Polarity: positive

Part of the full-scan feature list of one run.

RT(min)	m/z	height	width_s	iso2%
6.02	319.193	8.7e3	4	-
6.02	281.642	8.2e3	3	-
6.02	531.321	8.0e3	3	-
6.02	550.304	7.7e3	3	-
6.02	372.526	6.4e3	3	-
6.02	279.948	6.3e3	2	-
6.02	308.621	5.9e3	3	-
6.02	626.275	5.8e3	4	-
6.02	581.796	5.6e3	3	-
6.02	643.270	4.9e3	3	-
6.02	589.787	4.6e3	3	-
6.02	689.260	4.2e3	4	-
6.03	105.109	7.0e3	6	-
6.03	327.078	5.0e3	4	-
6.03	316.610	4.6e3	3	-
6.04	437.287	8.5e3	5	-
6.05	236.999	4.6e3	5	-
6.05	814.427	8.3e3	3	20
6.06	330.335	8.2e3	3	-
6.06	480.341	5.2e3	4	-
6.07	229.140	4.2e3	32	-
6.09	239.966	7.7e3	4	-
6.10	255.942	1.1e4	18	-
6.10	232.927	6.0e3	12	-
6.10	184.002	1.1e4	6	-
6.10	605.548	4.9e3	31	-
6.10	282.903	4.3e3	14	-
6.11	272.936	7.4e3	3	-
6.11	424.281	1.8e4	2	-
6.11	125.085	5.0e3	22	-
6.12	235.169	7.0e3	3	-
6.12	126.989	5.1e3	17	-
6.13	286.310	7.8e3	3	-
6.13	225.911	4.4e3	9	-
6.14	246.623	1.3e4	3	-
6.14	476.270	9.2e3	3	-
6.14	476.276	9.8e3	3	-
6.14	492.238	6.5e3	3	-
6.14	449.199	6.2e3	3	-
6.15	546.354	8.3e3	3	-
6.15	530.318	6.9e3	4	-
6.15	570.354	1.7e4	3	-
6.15	340.320	6.8e3	4	-
6.15	506.358	5.4e3	4	-
6.15	304.655	5.2e3	3	-
6.15	494.297	5.0e3	2	-
6.16	457.200	7.6e3	4	-
6.16	250.627	5.0e3	3	-
6.16	592.336	4.0e3	3	-
6.16	279.229	1.9e4	5	-
6.16	527.313	4.5e3	3	-
6.16	648.276	4.3e3	4	-
6.17	240.099	3.2e4	3	-
6.17	603.298	3.0e4	3	-
6.17	268.656	2.6e4	4	-
6.17	276.650	2.4e4	4	-
6.17	459.248	2.1e4	3	-
6.17	301.633	1.6e4	4	-
6.17	280.170	1.4e4	2	-
6.17	586.306	8.0e3	3	-
6.17	497.968	8.0e3	2	-
6.17	318.117	6.8e3	4	-
6.17	356.526	6.3e3	3	-
6.17	502.347	5.7e3	3	-
6.17	374.186	5.1e3	4	-
6.17	310.631	4.9e3	4	-
6.17	761.578	4.8e3	3	-
6.17	354.229	4.7e3	3	-
6.17	762.977	4.2e3	3	-
6.17	526.303	4.2e3	2	-
6.17	597.281	2.9e4	3	6
6.17	336.219	2.2e4	3	-
6.17	564.314	1.3e4	4	26
6.17	295.194	1.1e4	3	-
6.17	259.658	8.0e3	4	-
6.17	269.643	7.7e3	3	-
6.17	507.322	7.6e3	3	-
6.17	665.262	6.3e3	4	-
6.17	557.797	5.8e3	3	-
6.17	618.247	5.1e3	3	-
6.17	549.303	4.1e3	3	-
6.18	280.167	1.3e4	3	-
6.18	318.622	7.3e3	5	-
6.18	90.506	1.5e4	50	-
6.19	504.345	5.8e3	3	-
6.19	808.576	4.1e3	3	-
6.20	369.349	1.1e4	58	-
6.20	332.329	7.0e3	3	-
6.22	91.505	6.8e3	43	-
6.22	149.081	4.1e3	31	-
6.23	239.665	8.4e3	3	-
6.23	371.263	6.1e3	17	-
6.23	99.512	5.2e3	55	-
6.23	61.008	8.4e3	177	-
6.23	144.981	7.2e3	114	-
6.23	115.962	7.1e3	135	-
6.24	504.309	8.9e3	3	-
6.24	303.231	8.4e3	4	-
6.24	225.911	4.9e3	3	-
6.25	796.538	1.2e4	3	-
